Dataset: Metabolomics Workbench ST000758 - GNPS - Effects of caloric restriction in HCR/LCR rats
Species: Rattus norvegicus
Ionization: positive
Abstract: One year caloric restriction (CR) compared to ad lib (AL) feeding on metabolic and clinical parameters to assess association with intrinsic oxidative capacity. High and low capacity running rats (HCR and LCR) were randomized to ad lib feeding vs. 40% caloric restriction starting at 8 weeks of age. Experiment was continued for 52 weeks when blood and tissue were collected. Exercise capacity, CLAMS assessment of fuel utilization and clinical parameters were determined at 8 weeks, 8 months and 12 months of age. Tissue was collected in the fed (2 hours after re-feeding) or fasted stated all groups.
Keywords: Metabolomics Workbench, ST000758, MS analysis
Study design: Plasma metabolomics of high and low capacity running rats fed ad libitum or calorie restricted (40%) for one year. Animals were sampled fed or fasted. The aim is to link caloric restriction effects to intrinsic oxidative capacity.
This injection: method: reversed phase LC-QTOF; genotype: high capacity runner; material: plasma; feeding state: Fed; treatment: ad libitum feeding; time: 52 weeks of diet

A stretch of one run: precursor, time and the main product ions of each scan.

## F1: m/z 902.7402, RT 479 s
184.074 21
277.216 59
369.350 20
573.490 105
575.501 60
587.469 21
589.486 136
590.493 19
591.495 41
607.487 18
611.464 170
613.475 20
629.479 20
743.581 18
801.675 65
809.668 17
815.684 26
849.688 187
867.703 650
867.768 23
885.710 145
902.732 999

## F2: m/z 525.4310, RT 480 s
135.112 74
141.132 114
369.355 999

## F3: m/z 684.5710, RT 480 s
147.118 23
215.175 18
265.247 28
281.060 17
282.279 21
313.280 42
316.223 29
339.289 62
341.018 82
369.353 159
370.357 57
384.381 44
411.312 215
429.098 31
551.502 258
565.535 59
577.504 27
610.410 25
648.631 57
666.639 226
682.361 19
684.572 999

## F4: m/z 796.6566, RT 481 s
184.072 156
243.206 51
257.228 52
333.206 136
367.325 96
369.352 999
397.386 166
439.338 147
463.343 437
465.352 70
522.367 53
523.398 115
575.506 237
577.519 59
603.524 114
607.554 91
655.605 142
685.578 57
701.567 74
719.549 58
761.620 257
778.604 95

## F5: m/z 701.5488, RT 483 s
135.115 18
147.121 25
161.133 28
175.148 16
189.162 23
203.176 14
243.219 34
247.247 22
257.224 14
299.278 18
315.190 16
315.209 25
332.221 70
333.207 112
369.351 432
370.355 67
383.328 14
383.353 15
383.371 91
683.515 32
683.547 75
701.549 999

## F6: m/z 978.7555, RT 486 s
339.287 13
461.332 11
477.356 11
577.516 100
599.500 13
600.497 11
601.519 36
615.488 14
623.494 12
639.500 12
643.474 13
661.467 16
663.509 10
687.499 10
793.598 10
907.703 13
925.723 271
943.734 185
960.727 11
961.716 29
961.773 20
978.755 999

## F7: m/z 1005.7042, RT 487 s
199.077 16
219.175 108
255.138 93
311.200 155
367.264 29
423.325 29
578.522 16
602.312 7
604.533 17
658.382 12
670.492 11
714.449 7
764.423 29
820.490 63
876.554 147
932.613 276
952.747 52
970.706 7
970.747 26
988.682 49
988.735 10
1005.705 999

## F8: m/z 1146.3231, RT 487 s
221.086 21
281.055 24
341.020 30
355.068 108
355.088 19
369.354 23
370.351 16
371.102 81
429.086 57
445.117 95
503.117 13
577.509 29
754.591 16
755.559 13
755.598 19
767.617 13
1005.738 15
1086.603 23
1086.657 19
1111.285 117
1129.762 33
1146.328 999

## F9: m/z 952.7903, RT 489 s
307.205 42
337.274 29
575.502 999
577.516 40
599.503 44
601.518 168
613.483 65
615.498 54
619.465 33
623.500 39
635.466 55
637.480 102
643.468 43
661.480 145
793.596 47
807.646 37
819.649 45
859.683 47
899.710 875
917.719 821
934.745 46
935.727 118

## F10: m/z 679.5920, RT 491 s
59.062 167
59.069 24
88.116 75
121.103 70
147.119 77
161.133 30
251.198 101
293.217 82
311.226 182
369.352 993
370.360 460
383.329 999
397.343 127
661.557 551
677.373 83

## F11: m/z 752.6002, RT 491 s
147.117 17
149.134 12
161.133 19
317.208 17
349.204 14
369.352 319
370.354 19
371.356 18
383.367 206
437.328 16
453.323 120
479.338 194
493.387 20
563.506 20
577.515 378
685.560 14
699.567 26
717.578 37
735.564 18
735.600 27
735.632 12
752.607 999

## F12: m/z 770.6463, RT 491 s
369.354 58
370.356 23
371.356 21
411.310 122
437.328 233
577.517 999
735.613 263
